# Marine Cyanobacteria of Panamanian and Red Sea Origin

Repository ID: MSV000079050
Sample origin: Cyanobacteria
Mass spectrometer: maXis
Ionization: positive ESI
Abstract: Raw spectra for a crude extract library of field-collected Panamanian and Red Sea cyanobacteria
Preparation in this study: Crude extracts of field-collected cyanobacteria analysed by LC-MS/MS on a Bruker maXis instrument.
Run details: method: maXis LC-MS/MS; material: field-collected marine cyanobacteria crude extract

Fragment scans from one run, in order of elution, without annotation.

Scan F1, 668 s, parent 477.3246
m/z	I
111.0907	3
125.0573	3
130.0306	3
153.0533	16
311.2952	9
312.2983	5
340.2635	3
365.1977	3
368.2618	3
477.3190	100

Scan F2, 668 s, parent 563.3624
m/z	I
151.0749	5
179.0714	16
182.1236	6
197.0828	10
336.1397	6
391.2105	5
451.2281	6
560.3925	37
561.3972	22
563.3555	100

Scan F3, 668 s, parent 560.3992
m/z	I
151.0751	11
179.0715	24
197.0813	28
257.1032	7
320.1477	7
391.2032	7
448.2692	12
557.4372	11
558.3751	24
560.3932	100

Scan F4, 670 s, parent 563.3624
m/z	I
133.0649	9
151.0749	15
179.0712	27
197.0816	28
391.2099	17
448.2657	10
451.2295	10
560.3920	46
561.3956	28
563.3582	100

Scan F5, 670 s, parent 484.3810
m/z	I
95.0873	57
257.1028	48
311.2391	100
377.3778	46
389.3810	85
431.4244	62
431.4944	51
449.4427	46
450.4319	71
482.3614	51

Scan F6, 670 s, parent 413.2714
m/z	I
109.1009	6
199.1458	12
202.0933	6
217.0291	8
281.2267	8
410.3803	5
413.2657	100

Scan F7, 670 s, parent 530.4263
m/z	I
111.0810	26
139.1118	100
140.1144	28
165.1283	23
294.2440	52
357.2801	32
466.3671	20
467.3677	21
484.3792	17
512.4077	26

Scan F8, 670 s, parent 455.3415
m/z	I
153.0549	100
154.0569	24
171.0644	28
173.0697	8
220.1385	6
283.1902	60
284.1950	11
299.2363	9
413.2710	20
453.3280	6

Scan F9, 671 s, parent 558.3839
m/z	I
135.1072	7
197.0813	9
236.1247	12
274.1016	7
276.1163	7
300.2169	8
336.1387	13
446.2454	19
448.2701	18
558.3810	100

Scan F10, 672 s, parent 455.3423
m/z	I
153.0540	100
154.0600	13
171.0635	27
172.0615	12
223.1064	5
283.1909	35
285.1910	6
299.2397	8
414.2693	9
453.4153	9

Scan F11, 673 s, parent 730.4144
m/z	I
184.0744	45
250.1464	8
268.1546	76
269.1579	12
290.1363	21
452.1804	27
454.1773	12
568.3585	24
569.3644	10
730.4053	100

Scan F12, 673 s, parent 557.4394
m/z	I
197.0809	45
236.1266	70
239.0956	58
254.1377	65
276.1115	45
369.2346	52
388.2483	55
446.2516	100
448.2628	62
538.4451	38

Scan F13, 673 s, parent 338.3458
m/z	I
98.0578	7
102.0914	12
130.1184	6
208.1882	7
233.1566	8
256.2638	33
257.2655	31
320.8789	6
336.3228	6
338.3425	100

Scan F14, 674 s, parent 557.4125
m/z	I
190.1255	4
234.1157	4
236.1295	4
254.1387	4
305.1742	4
334.1283	6
388.2432	4
446.2527	12
448.2604	4
557.4088	100

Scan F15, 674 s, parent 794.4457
m/z	I
126.0336	10
184.0745	27
263.1857	20
362.2310	26
712.5088	100
713.5157	28
714.5217	15
761.4844	11
792.4363	36
794.4394	30

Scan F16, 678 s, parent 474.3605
m/z	I
125.0600	67
135.0434	39
153.0545	100
154.0588	15
171.0654	51
196.0575	14
283.1904	10
365.1903	11
472.3398	10
474.3556	33

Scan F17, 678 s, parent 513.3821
m/z	I
118.0480	8
202.0664	7
268.2698	10
286.2828	8
301.2119	12
413.2696	9
493.3883	7
510.3830	10
511.3976	16
513.3762	100

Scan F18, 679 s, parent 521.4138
m/z	I
128.1024	8
151.0993	8
313.2795	11
333.1876	8
362.2487	9
407.3105	15
490.3383	9
503.3113	8
519.4154	10
521.4078	100

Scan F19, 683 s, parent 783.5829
m/z	I
184.0734	23
301.1414	5
391.2827	5
393.2989	100
394.3021	21
395.3048	4
413.2670	58
414.2698	14
415.2757	3
783.5729	7

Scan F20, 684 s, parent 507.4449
m/z	I
56.0626	2
151.1140	2
166.0926	2
175.1503	2
203.1790	2
268.2650	4
451.4834	2
477.4261	2
505.4234	2
507.4392	100

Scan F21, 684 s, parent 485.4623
m/z	I
123.1166	24
387.4005	26
413.4146	47
414.4186	30
423.4148	22
431.4231	100
432.4273	21
449.4327	93
450.4381	47
467.4443	24

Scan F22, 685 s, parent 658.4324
m/z	I
152.1076	19
246.1465	10
268.1506	14
274.1473	12
430.1990	13
466.3242	9
546.3214	9
598.4073	11
599.4163	10
658.4282	100

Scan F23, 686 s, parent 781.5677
m/z	I
184.0741	16
189.0139	2
279.1575	2
301.1420	8
391.2827	79
392.2863	19
393.2958	8
413.2666	100
414.2704	23
415.2752	5

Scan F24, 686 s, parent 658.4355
m/z	I
184.1324	9
228.1387	12
246.1502	15
274.1425	17
292.1518	26
374.1543	8
426.2591	10
486.2851	14
598.4036	16
658.4272	100

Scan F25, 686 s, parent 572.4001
m/z	I
139.1152	15
202.1227	12
220.1302	16
248.1312	13
288.1218	24
294.2478	11
400.2442	16
461.2745	13
513.3709	10
572.3936	100

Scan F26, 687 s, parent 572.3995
m/z	I
139.1120	10
202.1218	17
220.1342	7
230.1152	5
248.1258	11
400.2447	8
460.2687	5
505.3876	6
512.3716	6
572.3913	100

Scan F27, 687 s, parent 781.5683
m/z	I
184.0749	20
189.0162	12
301.1416	13
302.1430	3
391.2817	79
392.2858	17
393.2906	5
413.2672	100
414.2696	25
415.2722	4

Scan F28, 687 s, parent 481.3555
m/z	I
135.1154	3
353.3348	2
387.3957	3
405.4123	3
413.4092	6
431.4254	6
449.4369	11
478.3195	2
479.2125	3
481.3497	100

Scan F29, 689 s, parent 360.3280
m/z	I
146.1220	6
199.0976	6
360.3236	100

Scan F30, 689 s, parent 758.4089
m/z	I
234.1097	17
419.3408	11
480.1767	10
547.2791	19
550.2708	9
588.4170	8
596.3524	8
755.5329	10
756.5720	9
758.3983	100

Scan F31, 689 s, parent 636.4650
m/z	I
207.1379	10
228.1428	11
292.1518	16
316.2254	14
317.1782	12
460.3028	15
477.3128	31
633.4864	17
634.4661	11
636.4602	100

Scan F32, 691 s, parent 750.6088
m/z	I
152.1078	4
171.0045	3
189.0152	18
226.1433	19
227.1428	3
301.1400	19
302.1458	4
413.2660	100
414.2691	18
415.2711	3

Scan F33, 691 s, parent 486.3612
m/z	I
116.0705	3
262.1059	7
266.1381	6
374.2294	5
431.4282	4
449.4334	2
483.3577	11
484.3644	7
486.3542	100

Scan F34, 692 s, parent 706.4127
m/z	I
107.0832	10
268.1545	25
269.1584	8
290.1367	18
452.1840	16
453.1788	9
544.3571	15
703.5139	8
704.4874	8
706.4075	100

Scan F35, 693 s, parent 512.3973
m/z	I
122.1014	3
124.0888	3
256.2565	3
268.2597	3
414.2692	4
478.4460	3
509.2512	6
509.4547	3
510.2568	4
512.3932	100

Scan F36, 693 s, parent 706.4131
m/z	I
184.1335	7
200.1264	8
268.1552	34
269.1548	10
290.1370	11
452.1789	11
454.1812	7
544.3614	8
545.3593	12
706.4048	100

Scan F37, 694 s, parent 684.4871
m/z	I
153.0918	8
184.1372	10
268.1571	13
286.1703	12
430.1998	15
432.2025	6
448.2136	11
666.4752	8
681.4567	9
684.4821	100

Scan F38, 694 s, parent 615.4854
m/z	I
115.0937	4
191.1046	5
264.2688	7
548.5046	5
597.5109	5
612.5532	5
613.3427	5
613.4308	5
613.4624	12
615.4810	100

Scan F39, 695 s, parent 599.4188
m/z	I
95.0892	7
184.1006	7
275.1631	9
343.2389	8
596.3930	8
596.4973	11
597.3109	18
597.4296	8
597.5133	12
599.4130	100

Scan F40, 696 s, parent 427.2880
m/z	I
152.1132	9
170.0762	8
199.1468	14
285.1352	8
336.2697	8
411.3712	8
412.3561	9
425.2844	11
425.3322	17
427.2831	100

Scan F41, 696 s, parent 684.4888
m/z	I
286.1616	9
430.2018	9
512.3640	9
570.3740	9
571.3759	11
667.5434	10
681.4095	9
682.4202	12
682.4624	16
684.4786	100

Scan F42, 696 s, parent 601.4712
m/z	I
94.9224	5
167.0372	6
173.1505	7
191.1418	8
195.1412	5
258.1489	7
324.2744	5
582.5011	5
599.4117	28
601.4641	100

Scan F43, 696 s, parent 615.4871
m/z	I
135.1131	9
325.2851	8
393.1458	10
582.4819	10
611.9221	17
613.3406	12
613.3935	24
613.4584	20
613.5370	9
615.4786	100

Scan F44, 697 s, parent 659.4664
m/z	I
223.1427	10
269.1549	9
333.1450	15
334.1269	13
353.2017	9
381.1360	10
443.3199	8
657.4019	12
657.4937	18
659.4595	100

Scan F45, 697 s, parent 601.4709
m/z	I
225.1266	8
279.1258	9
313.1830	7
316.1570	8
387.2668	9
429.2938	8
586.4505	9
599.3380	8
599.4148	33
601.4630	100

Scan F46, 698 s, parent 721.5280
m/z	I
137.1016	8
184.0744	14
214.1409	8
222.1063	10
717.4639	9
717.5400	14
718.4009	8
718.5201	11
719.5098	20
721.5216	100

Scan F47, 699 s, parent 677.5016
m/z	I
184.0705	12
279.0888	10
321.3130	11
338.3427	100
339.3453	30
340.3493	13
505.2756	10
618.4062	10
675.4624	29
677.4976	98

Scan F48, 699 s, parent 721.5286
m/z	I
113.0544	6
184.0750	19
313.2745	8
409.1842	6
663.4788	6
717.5555	8
718.4769	6
718.5429	8
719.4919	28
721.5208	100

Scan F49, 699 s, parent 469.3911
m/z	I
161.1273	8
213.0771	9
427.2841	17
428.2842	8
450.4356	8
451.4417	11
466.4110	8
467.3368	14
467.3755	9
469.3858	100

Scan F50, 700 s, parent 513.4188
m/z	I
220.9135	1
256.2665	2
264.2738	1
283.2634	1
413.2740	2
481.3482	1
510.3635	1
511.2759	1
511.3583	15
513.4119	100

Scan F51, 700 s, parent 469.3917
m/z	I
135.0773	3
238.2280	5
427.2796	7
450.4254	6
467.3220	7
467.3698	5
467.4548	3
469.3863	100

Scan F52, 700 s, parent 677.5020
m/z	I
114.0923	8
135.1148	9
279.0907	10
338.3413	100
339.3451	21
505.2697	6
674.4916	7
675.2427	5
675.4577	13
677.4934	64

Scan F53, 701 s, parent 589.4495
m/z	I
109.0287	10
152.1122	10
255.1685	8
569.4207	13
569.4666	9
573.4173	10
574.5204	11
586.4413	15
587.4426	29
589.4434	100

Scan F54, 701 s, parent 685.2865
m/z	I
212.1269	32
565.2031	11
583.2141	16
584.2183	13
593.1986	15
595.1967	21
625.2212	41
626.2252	12
627.2201	20
685.2791	100

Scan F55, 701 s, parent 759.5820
m/z	I
173.0959	6
184.0736	15
293.1743	7
520.3533	6
618.1450	8
647.4510	30
648.4477	7
757.3740	6
757.5099	14
759.5771	100

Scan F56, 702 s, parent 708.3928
m/z	I
123.0772	16
212.1297	24
234.1077	18
268.1585	21
432.1924	15
626.4423	18
627.4497	16
704.4164	16
705.4845	24
708.3871	100

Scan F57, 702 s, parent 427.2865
m/z	I
169.1071	3
189.1267	4
198.1452	4
226.0274	3
252.1788	5
384.7668	4
411.4166	4
424.3370	4
425.3615	100
427.2835	29

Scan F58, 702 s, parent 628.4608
m/z	I
154.1234	14
344.2222	29
404.2407	12
476.3542	25
522.3962	32
568.4373	14
582.4152	19
583.4188	19
625.4695	11
628.4552	100

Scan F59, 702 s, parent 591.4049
m/z	I
191.1190	4
217.1247	5
223.1453	5
479.2508	5
555.4231	6
556.4266	5
588.3719	4
588.4375	9
589.4429	82
591.3981	100

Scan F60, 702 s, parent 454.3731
m/z	I
105.0694	12
119.0827	8
122.0695	9
131.0847	9
145.1018	15
147.0772	8
272.2481	9
299.2390	100
300.2409	31
454.3664	20
